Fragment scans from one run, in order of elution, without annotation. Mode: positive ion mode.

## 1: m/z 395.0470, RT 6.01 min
Peak m/z;rel. int.
121.0313;3
149.0237;100
150.0263;5
171.0036;16
171.0124;6
185.0630;2
207.0661;61
208.0687;3
212.1994;5
212.2091;6
229.0479;27

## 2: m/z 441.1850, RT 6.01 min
Peak m/z;rel. int.
112.1171;12
125.0922;3
149.0213;4
157.0829;7
171.1096;4
197.0797;48
198.0874;3
211.0923;38
211.1011;27
212.0970;3
231.1243;18
245.1296;7
245.1436;11
246.1433;3
253.1010;11
253.1146;8
267.1223;100
326.1508;4
327.1489;3
358.1429;4
377.2411;3
402.4160;5

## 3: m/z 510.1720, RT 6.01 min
Peak m/z;rel. int.
117.0640;2
178.1335;4
188.0820;8
203.0744;5
203.0876;5
207.0620;2
208.1414;3
222.9514;2
232.0717;58
233.0693;3
247.0721;100
248.0707;4
265.1182;3
286.1182;39
286.1398;4
287.0987;23
287.1172;6
301.1112;18
301.1255;26
302.1234;7
304.1280;4
344.1313;3
385.0344;5
425.1815;3
430.0402;3
438.2716;3
478.1738;7
488.2889;3

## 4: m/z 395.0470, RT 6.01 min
Peak m/z;rel. int.
149.0247;100
150.0283;5
171.0087;17
185.0548;2
207.0663;51
208.0688;5
212.2050;3
229.0477;38
229.0572;10
230.0513;3
247.0600;2

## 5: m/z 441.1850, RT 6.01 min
Peak m/z;rel. int.
112.1103;14
112.1214;7
125.0950;5
149.0256;4
157.0787;8
157.0968;9
171.1003;20
197.0733;24
197.0828;63
211.0951;67
212.0943;4
231.1176;7
231.1281;6
241.1993;6
245.1396;11
253.1031;41
253.1137;39
260.9997;4
267.1211;100
268.1244;10
285.1343;5
285.1488;4
360.2082;4
423.2005;5

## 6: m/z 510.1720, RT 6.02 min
Peak m/z;rel. int.
105.0348;4
123.1214;2
133.0933;4
188.0732;2
188.0855;5
189.0826;3
203.0798;3
203.1204;2
209.0696;2
221.1421;2
231.1247;2
232.0687;85
233.0729;6
247.0716;100
257.0634;2
265.1057;4
286.1165;34
286.1322;18
287.0980;14
287.1270;5
301.1182;45
305.1017;3
319.2024;2
366.1940;2
468.5498;2
493.1852;4
494.1675;3

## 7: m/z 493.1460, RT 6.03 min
Peak m/z;rel. int.
149.0250;18
171.0655;9
189.0587;3
193.0495;4
207.0663;19
207.0804;2
229.0709;25
265.1092;100
266.1112;7
266.1227;5
269.1015;54
287.0921;6
287.1142;2
476.1951;2

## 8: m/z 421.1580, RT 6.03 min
Peak m/z;rel. int.
87.0495;3
149.0231;13
157.0807;37
157.0905;27
158.0901;3
163.1140;3
170.1214;3
178.0749;3
189.0233;5
189.0569;3
194.1671;3
207.0685;19
207.0797;5
209.0695;4
211.0614;3
228.1662;4
240.1196;4
265.1068;13
267.0437;5
293.1888;5
301.1829;4
305.1000;100
306.1031;12
357.1848;3
362.1591;3
363.1391;4
386.1990;5
404.2805;5

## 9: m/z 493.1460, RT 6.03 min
Peak m/z;rel. int.
149.0230;27
171.0659;5
189.0562;2
193.0459;3
193.0538;8
207.0652;21
229.0696;20
229.0840;3
265.1083;100
266.1101;11
266.1282;3
269.1035;44
270.1047;4
287.0941;5
435.1280;3

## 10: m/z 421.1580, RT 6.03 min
Peak m/z;rel. int.
116.0401;4
121.0661;2
149.0206;4
157.0507;3
157.0848;49
158.0941;4
170.1245;3
177.0965;3
189.0594;3
206.1300;3
207.0645;8
228.1644;4
262.1032;2
265.1060;4
267.1660;2
287.2237;2
305.1017;100
306.1024;10
306.1162;6
339.1792;2
404.2309;2

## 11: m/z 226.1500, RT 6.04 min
Peak m/z;rel. int.
55.0526;18
67.0565;21
69.0713;54
79.0534;54
79.0597;34
81.0698;92
83.0863;54
83.0905;22
91.0577;57
93.0706;100
95.0888;96
97.0647;23
97.1056;66
105.0713;18
107.0874;60
110.0952;20
110.1004;14
121.1045;41
123.0813;31
124.1171;34
131.0828;18
141.0794;18
145.1010;31
180.1706;19
183.0960;14
210.1315;50
211.1339;52
211.1455;51

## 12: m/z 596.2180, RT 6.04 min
Peak m/z;rel. int.
89.0593;3
89.0652;4
133.0877;4
149.0242;100
150.0320;6
193.0456;4
193.0538;7
237.0740;8
237.0874;4
281.0963;10
281.1060;32
282.1099;3
325.1314;3
473.1459;52
474.1447;3

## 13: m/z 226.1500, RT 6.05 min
Peak m/z;rel. int.
55.0540;17
67.0548;33
69.0702;45
77.0397;17
79.0559;100
81.0710;86
82.0665;10
91.0554;67
93.0700;94
95.0869;85
97.0638;11
97.1006;22
105.0720;28
107.0867;50
108.0882;10
110.1021;18
117.0791;17
121.1015;46
124.1137;17
131.0865;20
138.1332;15
138.9720;10
156.1786;14
180.1754;10
197.1186;10
210.1315;46
211.1290;12
211.1393;20

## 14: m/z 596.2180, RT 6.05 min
Peak m/z;rel. int.
89.0603;14
133.0860;6
149.0242;100
150.0237;3
177.1167;5
193.0522;13
194.0540;2
237.0737;6
237.0839;5
238.0790;2
281.1039;33
282.1103;5
473.1458;45
474.1496;13

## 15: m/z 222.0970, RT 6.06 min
Peak m/z;rel. int.
165.0732;13
179.0852;4
206.0988;22
207.1049;100
208.1075;12
220.1137;5

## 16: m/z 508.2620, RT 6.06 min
Peak m/z;rel. int.
112.1131;98
265.1091;82
391.1136;100

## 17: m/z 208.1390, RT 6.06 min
Peak m/z;rel. int.
79.0489;3
84.9604;100
91.0501;3
91.0572;3
93.0585;2
105.0733;11
121.0285;3
122.0327;10
126.9459;2
128.0633;2
148.0401;2
149.0333;4
150.0264;6
150.0633;3
152.0600;2
163.0451;3
165.0755;5
181.0556;2
192.0783;4
193.0854;5
193.0983;3
194.1106;5
197.1294;2

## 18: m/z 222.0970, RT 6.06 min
Peak m/z;rel. int.
165.0763;5
166.0768;5
179.0851;4
191.0743;8
192.0780;4
206.0973;18
206.1073;9
207.1050;100
208.1077;9
220.1110;8

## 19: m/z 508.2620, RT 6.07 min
Peak m/z;rel. int.
430.7831;100

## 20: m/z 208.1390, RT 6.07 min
Peak m/z;rel. int.
66.0415;3
79.0595;4
81.0747;6
82.0644;2
84.9600;100
93.0327;5
93.0666;2
105.0778;4
107.0880;2
110.0662;3
111.0527;3
120.0962;3
122.0385;5
125.0021;3
125.9915;3
138.0537;2
145.1068;2
149.0268;4
150.0280;10
150.0725;2
163.0591;3
165.0955;2
177.0752;4
177.0849;5
192.0803;4
192.0980;3
193.0898;5
194.0997;4

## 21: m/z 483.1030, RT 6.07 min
Peak m/z;rel. int.
121.0376;9
127.0754;5
129.0504;11
129.0576;5
133.0834;7
149.0199;25
149.0262;27
150.0272;5
189.0555;10
189.0689;5
193.0491;32
207.0642;11
207.0749;19
208.0810;5
237.0733;24
237.0847;11
251.0947;99
252.0942;16
273.0764;5
273.1624;6
277.0690;77
278.0739;9
335.1097;100
336.1130;15
336.1256;8
351.1327;5
355.9709;7
425.1004;7

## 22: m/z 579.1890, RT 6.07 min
Peak m/z;rel. int.
89.0612;7
121.0355;3
133.0816;4
133.0883;4
149.0227;100
150.0343;5
193.0503;23
193.0648;4
227.1184;4
237.0667;4
237.0778;11
237.0894;4
281.0892;3
281.1042;16
282.1127;4
308.1124;3
309.0817;9
364.1061;3
444.2272;3
453.1319;4
473.1359;4
473.1506;4
473.1747;6
474.1526;3
506.8004;5
535.2470;9
536.1517;3
561.3046;5

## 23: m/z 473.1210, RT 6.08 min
Peak m/z;rel. int.
89.0632;7
112.1182;6
119.0896;4
120.0845;4
121.0384;5
130.0609;6
131.0889;5
143.0839;4
149.0251;100
161.0650;3
181.0672;4
184.1388;5
193.0505;61
193.0592;28
194.0518;9
217.1184;4
235.1230;4
237.0741;9
247.0959;7
282.1160;5
319.1454;6
345.2217;10
345.2393;4
374.2387;6
391.2092;5
432.1169;5
455.0777;5
456.3262;4

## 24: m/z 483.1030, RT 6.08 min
Peak m/z;rel. int.
103.0431;3
129.0509;13
129.0591;8
143.1120;3
149.0159;4
149.0262;26
150.0238;3
161.0683;3
193.0544;17
207.0710;9
233.0360;6
237.0768;32
251.0854;9
251.0954;31
277.0700;69
278.0705;8
287.0117;3
295.1208;10
317.0978;5
335.1139;100
336.1110;7
339.0856;3
363.0780;8
425.0837;7
425.1008;7
426.0774;4
440.2336;6
466.2420;3

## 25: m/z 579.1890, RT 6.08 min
Peak m/z;rel. int.
89.0599;29
111.0422;11
119.0561;8
133.0908;12
149.0212;65
149.0283;100
193.0470;23
208.0797;16
217.1107;12
223.1473;10
265.1112;10
281.1039;57
289.1297;13
301.0926;24
302.0848;8
315.2298;8
326.1392;10
341.0092;8
367.1670;8
420.1926;16
424.3504;8
435.1247;8
473.1464;40
479.7072;10
497.1584;9
551.1996;15
557.2697;9
561.2796;11

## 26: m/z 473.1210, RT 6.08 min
Peak m/z;rel. int.
112.1103;20
113.0609;14
122.0392;29
143.0857;13
149.0254;80
149.0359;28
185.0855;16
185.1385;16
193.0475;100
193.0565;21
203.1274;14
210.0174;35
222.1468;17
237.0754;30
258.1535;14
281.1076;20
290.1611;14
306.0663;14
357.2641;13
362.2403;14
374.2367;18
376.2289;17
385.0973;22
391.1212;21
443.3119;16
456.0509;15
456.3074;14
473.1220;18

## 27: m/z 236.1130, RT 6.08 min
Peak m/z;rel. int.
119.0942;3
165.0665;4
180.0954;3
206.0999;7
208.1146;3
220.1049;8
220.1151;14
221.1207;100
222.1237;6
234.1235;3

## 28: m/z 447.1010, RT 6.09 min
Peak m/z;rel. int.
115.0996;2
149.0234;3
193.0462;14
193.0585;26
194.0545;2
197.0385;3
237.0740;3
251.0930;100
252.0928;12
265.1090;3
304.2399;2
379.2027;4
381.2272;4
389.0835;3
389.2336;3
389.7157;3
429.2881;2

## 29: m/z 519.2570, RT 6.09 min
Peak m/z;rel. int.
99.0470;54
107.0505;34
111.0419;42
128.0700;48
133.0698;30
151.1012;32
171.0684;33
182.1244;99
189.0582;32
192.0888;39
207.0785;76
225.1258;32
261.1369;35
262.1491;44
266.1984;32
273.1552;33
348.2188;34
361.1274;34
367.2065;34
367.2751;48
375.0729;47
398.7756;39
409.2972;35
419.1118;42
438.0949;33
446.2886;68
457.4518;54
483.3684;100

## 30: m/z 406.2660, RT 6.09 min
Peak m/z;rel. int.
149.0225;40
149.0343;31
193.0483;98
193.0612;29
207.0683;25
229.0719;100
233.1183;25
236.9925;21
252.1229;24
262.1024;23
263.0496;29
263.0630;82
263.0787;23
268.1485;29
270.0729;28
273.1544;22
279.1579;32
288.0966;21
306.1241;22
324.7108;31
349.1991;25
361.1957;28
365.1367;28
370.1694;30
370.3128;56
389.2293;42
389.2458;46
406.2718;22

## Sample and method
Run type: blank
Title: CoverCrop RootExudates LCMS/MS DDA
